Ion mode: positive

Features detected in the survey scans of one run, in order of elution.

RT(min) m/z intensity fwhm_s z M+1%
6.78 126.971 1.2e1 8 - -
6.80 300.865 1.3e1 8 - -
6.80 231.047 5.1e0 10 - -
6.82 100.958 2.0e1 7 - -
6.82 161.972 1.1e1 11 - -
6.84 118.962 9.1e0 7 - -
6.84 241.190 3.0e0 10 - -
6.85 153.958 2.1e1 31 - -
6.85 144.965 9.2e0 10 - -
6.85 435.117 7.2e0 5 - -
6.85 128.029 6.1e0 7 - -
6.87 156.966 1.3e1 11 - -
6.87 295.878 1.1e1 11 - -
6.87 542.266 1.0e1 10 - -
6.89 448.769 5.1e0 6 - -
6.90 391.281 1.1e1 17 - -
6.90 111.967 6.1e0 7 - -
6.90 445.755 6.1e0 8 - -
6.92 158.003 1.8e1 17 - -
6.92 226.018 7.1e0 9 - -
6.94 187.926 2.1e1 19 - -
6.94 185.925 1.4e1 21 - -
6.95 130.964 1.8e1 11 - -
6.95 109.970 1.5e1 38 - -
6.95 100.928 4.1e0 10 - -
6.97 109.515 6.1e0 7 - -
6.99 181.925 1.2e1 33 - -
7.01 236.939 9.1e0 4 - -
7.01 149.930 6.3e0 6 - -
7.02 119.959 1.7e1 13 - -
7.04 286.860 4.1e0 10 - -
7.06 184.923 1.0e1 15 - -
7.06 111.971 8.1e0 10 - -
7.07 178.988 2.0e1 11 - -
7.07 128.950 1.9e1 13 - -
7.07 144.969 1.0e1 6 - -
7.09 126.971 1.5e1 16 - -
7.09 110.974 1.0e1 4 - -
7.09 386.841 4.1e0 10 - -
7.11 100.961 2.0e1 14 - -
7.11 304.858 1.0e1 8 - -
7.11 153.127 1.0e1 8 - -
7.11 241.883 9.1e0 10 - -
7.11 100.076 7.1e0 9 - -
7.12 163.040 1.8e1 6 - -
7.12 127.037 1.0e1 8 - -
7.12 473.132 9.1e0 7 - -
7.12 109.513 7.1e0 8 - -
7.14 142.993 1.9e1 8 - -
7.14 223.985 9.9e0 7 - -
7.14 147.955 9.1e0 14 - -
7.14 155.002 9.1e0 9 - -
7.16 306.892 1.1e1 16 - -
7.16 313.900 1.0e1 5 - -
7.16 391.279 8.1e0 5 - -
7.18 135.970 2.1e1 65 - -
7.18 108.962 2.0e1 19 - -
7.18 112.956 1.9e1 6 - -
7.18 102.510 1.2e1 10 - -
7.19 176.956 6.1e0 9 - -
7.21 110.972 1.1e1 6 - -
7.23 108.514 1.2e1 21 - -
7.23 161.970 9.9e0 18 - -
7.23 102.944 5.1e0 6 - -
7.23 403.773 5.1e0 7 - -
7.24 260.895 6.1e0 7 - -
7.24 239.568 5.1e0 9 - -
7.29 243.883 1.6e1 11 - -
7.29 144.961 1.1e1 4 - -
7.29 156.966 9.6e0 14 - -
7.31 103.963 8.1e0 6 - -
7.31 290.086 8.1e0 14 - -
7.31 102.965 6.1e0 9 - -
7.33 433.112 1.4e1 8 - -
7.33 101.098 4.1e0 18 - -
7.35 142.988 2.1e1 8 - -
7.35 130.967 1.9e1 28 - -
7.35 171.145 9.1e0 7 - -
7.35 183.923 8.1e0 15 - -
7.35 101.072 6.0e0 9 - -
7.36 262.971 2.0e1 9 - -
7.36 437.110 2.0e1 11 - -
7.36 266.893 7.4e0 8 - -
7.36 188.979 5.1e0 10 - -
7.40 189.925 1.2e1 8 - -
7.40 146.957 6.1e0 8 - -
7.41 474.119 1.6e1 11 - -
7.41 185.986 1.6e1 16 - -
7.41 119.954 1.3e1 9 - -
7.41 109.025 7.1e0 7 - -
7.41 323.984 6.4e0 4 - -
7.41 629.273 5.1e0 7 - -
7.43 187.922 1.9e1 6 - -
7.43 178.987 1.2e1 11 - -
7.43 179.069 4.1e0 7 - -
7.45 391.285 1.0e1 12 - -
7.45 265.863 9.1e0 8 - -
7.45 111.518 7.1e0 20 - -
7.45 100.331 3.0e0 6 - -
7.48 149.936 1.1e1 20 - -
